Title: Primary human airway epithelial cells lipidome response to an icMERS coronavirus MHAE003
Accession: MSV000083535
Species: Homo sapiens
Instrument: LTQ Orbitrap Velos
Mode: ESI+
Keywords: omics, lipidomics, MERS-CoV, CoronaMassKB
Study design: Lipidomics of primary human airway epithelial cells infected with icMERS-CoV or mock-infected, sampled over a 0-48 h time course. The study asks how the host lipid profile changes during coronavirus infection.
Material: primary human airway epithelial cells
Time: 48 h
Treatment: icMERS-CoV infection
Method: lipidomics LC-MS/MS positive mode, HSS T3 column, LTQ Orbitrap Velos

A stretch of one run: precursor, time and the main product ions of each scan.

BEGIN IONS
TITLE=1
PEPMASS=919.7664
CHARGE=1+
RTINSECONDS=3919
210.2495 5
549.8358 5
550.9077 7
575.8414 3
587.7181 3
611.8258 4
617.6375 4
718.9618 4
736.9609 5
817.9548 15
826.0521 8
839.1127 4
844.1001 13
845.9897 5
854.9875 4
856.0377 5
857.0967 5
859.1741 4
860.0210 17
860.9744 20
862.0234 10
864.0392 5
884.1777 6
885.0979 8
889.9628 3
901.4996 25
902.1245 100
903.0800 10
END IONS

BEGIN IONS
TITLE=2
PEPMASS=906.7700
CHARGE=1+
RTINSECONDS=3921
519.5825 23
549.6991 42
561.6478 11
575.8116 5
576.8109 5
577.7275 26
587.7482 26
589.6970 35
591.6962 5
605.7719 7
607.7587 5
615.7142 37
617.7230 5
633.6412 7
729.9387 8
733.9329 5
757.9077 13
774.9303 11
825.9663 25
827.9906 12
844.0182 30
853.9784 24
856.0331 23
871.0569 10
871.9960 98
872.9238 8
888.9569 100
889.9563 11
END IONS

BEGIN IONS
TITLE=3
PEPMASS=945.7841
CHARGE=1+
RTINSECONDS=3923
578.7783 4
615.7667 5
617.7608 3
703.8865 5
814.9944 3
815.9829 3
833.0226 3
843.9252 6
851.9674 5
859.0375 3
869.8669 12
883.0044 4
884.9761 5
886.0127 6
888.0558 10
910.2162 9
911.1470 5
912.2272 6
913.1042 9
914.0746 3
927.1241 17
928.0730 100
929.1064 17
END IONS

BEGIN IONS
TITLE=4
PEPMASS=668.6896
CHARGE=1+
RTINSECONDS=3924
422.6929 3
436.7029 7
440.6626 22
454.6961 11
468.7050 12
482.7295 17
496.7232 4
510.8239 4
594.8719 4
608.9023 6
622.9196 9
632.8777 5
634.9570 5
650.2213 5
650.9460 100
END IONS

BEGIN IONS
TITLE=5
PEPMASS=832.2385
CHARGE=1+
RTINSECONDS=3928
149.0448 32
167.0553 12
184.0732 83
185.0766 13
186.0786 4
221.0840 40
225.0428 19
239.0945 23
281.0509 27
285.0095 26
299.0616 49
341.0172 12
344.9767 10
355.0696 100
359.0284 28
400.9839 8
415.0365 26
418.9948 6
429.0884 6
END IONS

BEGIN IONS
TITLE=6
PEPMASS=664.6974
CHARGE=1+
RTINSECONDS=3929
552.5146 9
607.4542 10
608.5742 62
629.7440 7
645.9574 6
646.8923 100
647.8457 11
END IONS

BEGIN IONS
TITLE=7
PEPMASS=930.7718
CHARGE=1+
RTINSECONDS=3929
547.7612 5
549.7169 7
575.6828 14
577.6617 5
583.6787 3
585.6705 3
597.7296 3
601.7820 9
603.7740 7
613.7139 9
615.7144 7
631.5966 18
641.8390 5
659.7855 4
781.9490 6
849.9032 7
852.0765 4
867.9930 6
870.9874 3
877.9973 18
879.9941 100
880.6165 5
895.9169 67
897.0177 9
912.1099 12
913.0734 45
914.0131 16
END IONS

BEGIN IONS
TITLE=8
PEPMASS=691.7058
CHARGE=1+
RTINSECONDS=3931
156.1653 32
369.4570 3
380.6827 3
408.4517 4
497.6964 9
533.7888 3
536.8629 41
550.7554 9
561.7999 4
577.7638 7
585.9635 3
586.8524 3
603.8468 4
631.8165 12
633.7567 74
634.7570 5
635.7576 53
636.7618 5
645.9272 10
646.8591 6
647.8189 4
655.8571 12
659.9241 5
661.9184 4
663.8680 6
673.0237 27
673.8583 100
674.8222 42
END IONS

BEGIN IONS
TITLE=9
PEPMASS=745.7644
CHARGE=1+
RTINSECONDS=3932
184.1315 14
603.7273 9
604.8363 82
605.7175 3
685.8990 6
687.9486 8
689.7705 14
710.0565 10
727.9478 100
729.0143 15
END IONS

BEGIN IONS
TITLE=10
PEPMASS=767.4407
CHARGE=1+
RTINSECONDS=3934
340.1021 24
394.2665 7
625.8722 5
626.7017 6
636.9197 4
650.9615 4
654.0747 3
655.8492 6
693.8484 19
707.0955 4
707.8193 8
708.8478 7
709.9619 5
710.9006 8
711.7775 81
724.0565 4
724.8254 3
748.8433 28
749.9904 100
750.7206 39
END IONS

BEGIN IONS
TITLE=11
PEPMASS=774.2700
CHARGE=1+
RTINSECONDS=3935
149.0447 55
150.0432 6
151.0412 8
167.0552 20
184.0730 100
185.0770 6
221.0839 60
222.0844 14
223.0805 17
225.0425 64
226.0426 15
227.0384 18
239.0946 36
240.0952 12
241.0911 11
281.0511 15
283.0481 9
299.0614 31
300.0621 11
301.0584 13
471.3008 28
472.3040 6
527.3635 10
605.4105 28
606.4143 8
661.4733 27
662.4786 11
717.5409 10
END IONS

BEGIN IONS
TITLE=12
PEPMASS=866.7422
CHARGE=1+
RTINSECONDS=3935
120.9655 14
125.0000 3
146.9814 44
167.8819 3
170.1540 5
184.0731 100
207.9977 77
263.0083 3
264.2683 4
352.9619 4
460.0742 4
463.5325 4
467.3660 3
496.5391 7
497.5475 15
648.2027 4
659.5951 16
661.6082 8
681.5711 7
682.6456 10
683.5603 8
683.6574 50
807.6465 26
END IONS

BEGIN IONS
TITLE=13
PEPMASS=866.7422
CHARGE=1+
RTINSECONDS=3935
208.1505 3
496.8221 17
497.6835 9
565.6434 3
659.8520 5
681.9218 7
683.8715 7
686.8547 17
705.0728 6
711.7731 7
725.9172 7
769.0370 3
779.8978 9
804.1008 3
806.8893 18
807.8717 100
808.7562 7
831.9905 4
834.9641 4
848.3300 12
848.9998 83
849.9757 3
END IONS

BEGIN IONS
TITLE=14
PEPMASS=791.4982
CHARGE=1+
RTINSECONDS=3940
184.1433 7
322.0984 65
323.1887 26
419.3835 8
437.5146 6
525.4608 9
535.5364 5
568.8777 5
605.6627 17
606.7679 18
607.7673 100
651.8518 12
659.9526 6
668.8755 42
672.8337 8
679.1045 6
694.8853 14
735.0331 7
735.9786 19
736.7959 43
747.0946 8
749.0320 7
749.8169 5
757.0620 9
760.0511 6
773.9330 35
774.9630 82
775.6702 95
END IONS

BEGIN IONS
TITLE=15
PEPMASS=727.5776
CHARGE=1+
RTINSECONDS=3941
347.3033 9
403.3740 18
409.4342 3
459.4890 16
465.4981 5
521.5728 7
615.6896 5
671.7090 100
672.5624 5
709.8918 6
END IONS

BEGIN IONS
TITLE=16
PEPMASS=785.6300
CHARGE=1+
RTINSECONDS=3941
184.1394 39
364.4130 7
365.4119 5
391.4653 16
392.4627 10
393.4589 22
396.6845 5
421.6614 5
643.8375 5
644.9845 7
653.9260 8
654.9955 10
669.0116 37
672.7948 5
684.1168 4
725.1392 5
725.9835 20
726.7498 9
728.0050 17
730.0425 6
741.9310 9
743.0248 4
750.0631 6
754.1199 4
757.9215 7
766.9514 36
768.0463 100
768.9828 8
END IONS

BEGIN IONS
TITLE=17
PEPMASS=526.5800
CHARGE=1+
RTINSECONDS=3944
507.8961 100
508.9029 5
END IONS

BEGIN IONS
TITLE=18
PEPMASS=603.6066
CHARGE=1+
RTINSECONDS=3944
267.3139 4
351.3885 6
491.6643 10
501.7984 3
505.6555 9
519.6329 14
527.7748 3
529.7438 3
533.6497 7
545.7358 7
547.7357 10
557.7587 4
567.7604 12
573.8520 9
584.8613 7
585.7854 100
586.7874 8
END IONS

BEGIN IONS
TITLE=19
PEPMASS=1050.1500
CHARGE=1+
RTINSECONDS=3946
524.5759 49
525.5795 100
526.5830 49
END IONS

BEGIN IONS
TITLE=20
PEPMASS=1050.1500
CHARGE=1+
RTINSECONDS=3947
524.8997 69
525.8174 100
526.8021 38
END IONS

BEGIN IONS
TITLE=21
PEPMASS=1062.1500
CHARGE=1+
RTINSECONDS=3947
99.9663 4
300.3249 7
431.3000 6
436.7673 4
459.2964 12
510.5627 7
524.5750 100
525.5791 28
526.5865 8
536.5762 15
537.5772 22
538.5906 74
540.1292 4
552.6050 10
776.5359 3
833.3831 3
951.5782 4
END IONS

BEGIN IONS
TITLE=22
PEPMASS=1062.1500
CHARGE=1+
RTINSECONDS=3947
459.4576 16
510.8306 4
524.7990 90
525.8254 36
526.9070 23
536.7510 17
537.8275 26
538.8019 100
552.8347 9
752.8777 3
1044.1897 12
1045.2374 3
1062.1608 10
END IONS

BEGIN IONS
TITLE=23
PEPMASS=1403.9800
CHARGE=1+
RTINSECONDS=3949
403.2529 45
541.4579 44
578.0746 71
701.5516 78
727.8344 61
775.0431 47
775.7648 73
798.7715 57
801.7621 50
826.7864 47
837.7164 51
845.7101 76
854.9672 48
879.1094 63
882.2802 100
1077.5829 38
1081.1216 47
1147.3018 58
1193.2328 73
1200.8998 61
1239.4738 41
1281.6339 44
1290.6432 72
1304.7375 50
1343.9905 44
1346.6865 50
1385.5090 42
1386.7135 83
END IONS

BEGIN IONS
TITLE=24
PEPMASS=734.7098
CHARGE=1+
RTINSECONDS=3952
184.1519 56
184.9900 8
463.5399 34
464.3102 5
465.6530 21
491.5649 49
519.6239 100
524.7963 6
545.6791 4
547.6759 24
573.7222 18
575.7726 9
593.8167 4
607.8004 7
608.7434 4
658.9841 31
674.8802 4
676.7655 52
677.7391 6
682.0625 5
690.0093 7
698.0009 4
698.9825 6
699.8547 19
702.0565 5
715.9407 26
716.9683 71
717.8644 62
END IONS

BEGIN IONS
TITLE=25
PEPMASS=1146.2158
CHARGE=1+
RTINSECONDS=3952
110.0053 4
129.8777 3
223.1836 3
230.0865 3
235.2064 3
267.2677 20
277.1904 4
306.8163 4
323.3302 21
335.1944 3
379.0791 3
386.8367 4
401.7766 4
407.9310 4
427.0010 3
524.5750 59
587.6255 4
592.6434 6
622.6491 100
837.4796 4
1025.7837 5
1079.4020 5
1100.4420 4
END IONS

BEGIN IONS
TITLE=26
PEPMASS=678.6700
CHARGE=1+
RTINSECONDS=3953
578.8882 3
620.9072 19
622.7246 5
642.9745 3
659.8996 10
660.9253 100
661.8396 17
END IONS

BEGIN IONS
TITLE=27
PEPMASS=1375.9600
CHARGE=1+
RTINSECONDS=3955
298.2577 8
557.7760 13
667.6794 14
676.6846 23
692.5880 10
725.7426 8
762.8779 27
764.9664 16
815.9454 29
825.7653 19
827.2058 9
853.6936 26
910.8378 6
951.3792 7
979.0941 7
1028.0177 6
1208.3987 15
1302.3191 8
1316.5486 21
1321.5287 7
1331.4700 14
1332.7881 10
1335.5199 8
1340.4890 24
1341.8907 36
1358.5557 100
1359.5721 17
1360.2422 24
END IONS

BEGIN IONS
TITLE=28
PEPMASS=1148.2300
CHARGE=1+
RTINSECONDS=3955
115.9028 5
179.9484 6
192.9055 7
226.0146 6
243.7223 6
270.0273 6
324.3333 10
356.3871 9
373.1098 6
386.8232 6
439.4057 7
501.6041 6
524.5734 44
525.5774 13
622.6426 10
623.6476 18
624.6630 100
661.9651 6
677.8975 6
852.2242 7
END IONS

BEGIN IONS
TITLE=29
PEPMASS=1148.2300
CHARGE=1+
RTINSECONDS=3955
524.7435 9
622.8566 13
623.8818 28
624.8621 100
END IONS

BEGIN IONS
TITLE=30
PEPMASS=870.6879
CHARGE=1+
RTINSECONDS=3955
184.1134 100
185.1621 4
588.6743 4
613.7134 10
614.7457 8
615.6486 8
616.7361 5
685.7815 39
708.0007 3
709.0150 9
790.6918 3
812.7909 4
852.0239 17
853.0219 37
854.0254 5
END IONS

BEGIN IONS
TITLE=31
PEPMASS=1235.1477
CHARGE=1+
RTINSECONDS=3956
449.8392 15
524.7924 26
562.6827 13
573.6858 13
577.6876 14
585.7508 14
589.8350 17
594.8859 28
603.9542 19
605.7421 24
631.8212 24
632.7275 58
652.7210 15
674.8766 20
677.0372 13
711.0464 63
711.9353 100
867.0863 17
994.9103 14
1013.2634 17
1123.4105 21
1142.6641 14
1153.3824 15
1175.1218 20
1177.1226 14
1192.9747 16
1217.3405 91
1219.1636 36
END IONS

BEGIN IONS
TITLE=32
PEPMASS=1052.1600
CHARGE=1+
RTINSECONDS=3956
524.5749 17
525.5789 63
526.5823 100
527.5851 63
528.5880 16
END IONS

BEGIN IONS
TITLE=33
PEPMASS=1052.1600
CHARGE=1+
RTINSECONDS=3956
524.8157 20
525.8027 75
526.7919 100
527.7893 67
528.7740 16
END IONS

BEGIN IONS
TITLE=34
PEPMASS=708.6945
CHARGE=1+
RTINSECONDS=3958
435.5328 8
440.4973 4
482.7008 6
491.7588 13
519.6695 17
521.6573 5
547.6511 5
582.5921 4
603.8529 4
621.0050 5
621.9360 4
632.8236 24
645.9510 12
650.0365 8
650.8695 51
651.8140 30
652.7247 51
653.8221 10
661.0280 6
662.9200 4
663.7799 10
665.8678 4
673.0646 8
673.9453 12
690.0980 29
690.9475 100
691.8610 33
692.7734 4
END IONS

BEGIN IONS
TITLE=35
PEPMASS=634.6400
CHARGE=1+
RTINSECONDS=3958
252.2682 10
253.2715 12
254.2746 4
264.2683 79
265.2717 100
266.2749 35
268.2997 14
282.2790 19
283.2820 24
284.2852 9
292.2996 4
293.3027 7
616.6343 12
634.6310 10
END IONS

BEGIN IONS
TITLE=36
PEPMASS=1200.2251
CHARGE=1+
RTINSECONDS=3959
525.8674 19
596.7147 39
597.7281 21
599.0632 22
601.6878 14
613.7762 23
615.4216 17
623.0446 17
625.8643 16
627.1565 31
639.7947 51
676.9722 100
678.8136 15
715.0453 15
806.8402 13
862.0039 18
863.9663 14
968.3236 15
1038.0200 14
1096.5897 18
1109.3489 16
1113.5067 18
1119.0989 14
1140.5946 33
1142.2460 20
1156.3193 17
1182.3853 80
1184.8110 48
END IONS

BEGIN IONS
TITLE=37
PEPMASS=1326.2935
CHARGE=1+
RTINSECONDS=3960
390.4427 19
616.7933 18
651.7136 23
674.8338 23
696.6292 18
697.8040 22
711.7085 21
724.1567 28
724.8425 27
738.8782 54
764.8152 18
765.5991 33
776.0638 45
802.9843 100
857.1555 26
921.5283 56
988.9370 21
1010.9011 33
1050.1504 19
1164.3013 25
1214.5494 32
1238.0022 21
1251.6580 28
1266.6702 30
1268.3237 33
1277.2548 37
1290.3896 39
1308.6294 78
END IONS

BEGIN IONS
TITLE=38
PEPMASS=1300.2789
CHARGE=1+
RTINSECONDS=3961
371.3817 50
524.7742 24
525.8598 43
542.8141 59
635.5472 39
679.0093 46
693.8274 40
697.8130 36
713.6522 39
715.7386 29
761.9443 20
768.4492 34
774.8483 21
777.0920 81
921.1436 21
936.1333 44
937.8765 27
956.0371 20
1004.1577 20
1026.6543 47
1084.1776 53
1099.5410 32
1124.7524 25
1152.3593 32
1257.5396 34
1282.6432 100
1283.4548 27
1285.5499 31
END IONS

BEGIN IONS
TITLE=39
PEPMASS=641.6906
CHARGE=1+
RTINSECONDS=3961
118.1226 8
264.2683 34
265.2717 20
292.2996 5
293.3027 4
356.3525 4
412.4147 5
413.4176 5
524.5754 100
END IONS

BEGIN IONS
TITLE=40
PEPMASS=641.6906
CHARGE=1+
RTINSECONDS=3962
524.8066 100
525.6456 6
622.9069 7
623.9205 6
END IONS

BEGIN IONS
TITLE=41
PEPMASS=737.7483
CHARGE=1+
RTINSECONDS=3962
467.6876 7
519.8154 4
523.5221 3
551.7809 4
579.7421 4
595.8839 3
614.8964 3
615.9727 3
625.7236 9
632.8426 5
635.9576 4
650.9238 14
653.9302 6
675.0067 10
677.9126 10
678.8882 6
679.9080 28
681.7533 100
702.4718 30
703.2963 4
707.9888 3
719.0013 15
719.8828 99
720.9196 36
END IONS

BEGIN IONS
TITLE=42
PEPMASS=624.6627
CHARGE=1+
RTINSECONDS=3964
300.5088 67
301.4847 32
356.5653 100
357.5669 69
606.9354 11
607.8790 21
END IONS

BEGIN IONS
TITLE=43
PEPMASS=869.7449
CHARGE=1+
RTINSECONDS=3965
184.1665 100
575.7592 9
587.7713 28
613.7753 13
615.7509 39
641.8538 5
684.9165 9
707.0970 4
707.9675 40
728.0585 4
758.0332 5
792.5524 3
810.1455 5
812.1060 4
813.9470 4
834.1421 4
852.0190 99
END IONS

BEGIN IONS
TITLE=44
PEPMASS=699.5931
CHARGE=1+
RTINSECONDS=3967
357.4396 47
375.4106 15
429.4609 100
430.3248 3
680.9299 8
681.8258 50
END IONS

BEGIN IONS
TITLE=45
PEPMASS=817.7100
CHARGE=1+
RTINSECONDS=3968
184.1000 100
185.1026 5
561.6143 4
589.7151 4
631.8144 4
632.7949 32
799.8937 29
END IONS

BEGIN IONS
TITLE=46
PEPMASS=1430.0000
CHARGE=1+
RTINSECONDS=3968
525.0939 19
551.7304 37
561.6955 23
577.9034 61
605.9421 14
631.4005 18
753.7987 16
778.3443 26
850.8898 35
852.7987 13
853.7843 100
854.7711 63
881.7468 22
929.6370 17
1062.3473 21
1143.0236 16
1158.8740 42
1184.0376 13
1188.3662 25
1229.3865 35
1261.2032 14
1311.5090 15
1370.4639 30
1372.6323 16
1395.3894 34
1411.5829 14
1412.6984 19
1423.8560 64
END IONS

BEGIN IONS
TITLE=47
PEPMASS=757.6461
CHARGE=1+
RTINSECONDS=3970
364.3835 8
365.4266 6
503.5373 4
504.7219 4
509.7483 4
515.6809 3
606.0587 4
614.7676 4
615.5963 4
616.7324 3
627.0356 5
640.8290 4
641.7423 3
645.7272 5
697.9717 4
698.9030 7
699.8225 100
700.7848 4
701.8865 6
712.0784 7
712.9509 5
716.0746 4
721.9541 5
725.7397 4
739.3296 17
739.9569 64
740.9393 5
END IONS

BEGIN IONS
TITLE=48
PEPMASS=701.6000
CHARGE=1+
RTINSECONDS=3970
357.4422 32
358.4391 48
359.4270 29
375.3777 13
376.4129 14
429.4372 64
430.4584 100
431.4619 71
682.7745 86
683.8187 70
END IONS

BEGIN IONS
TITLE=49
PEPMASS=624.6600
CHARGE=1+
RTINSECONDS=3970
568.8087 13
588.9048 11
605.9732 13
606.8949 100
END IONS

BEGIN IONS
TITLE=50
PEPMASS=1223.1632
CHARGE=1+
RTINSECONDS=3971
499.3643 5
524.8645 12
525.8195 15
526.7141 16
527.8008 6
554.7389 4
591.7424 7
606.0469 7
607.7368 4
623.9309 4
646.5298 4
696.9996 11
697.9860 79
699.0226 100
700.0123 33
701.0345 6
727.8711 4
752.9202 3
791.1562 4
885.2974 6
956.9846 5
1013.0500 5
1071.3906 4
1133.3792 4
1140.5778 4
1164.0015 5
1167.3751 9
1205.3641 4
END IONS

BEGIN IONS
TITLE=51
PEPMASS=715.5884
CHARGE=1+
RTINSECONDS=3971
193.0682 9
211.0769 9
251.2219 4
373.3109 58
445.3291 41
463.4249 100
697.9008 8
END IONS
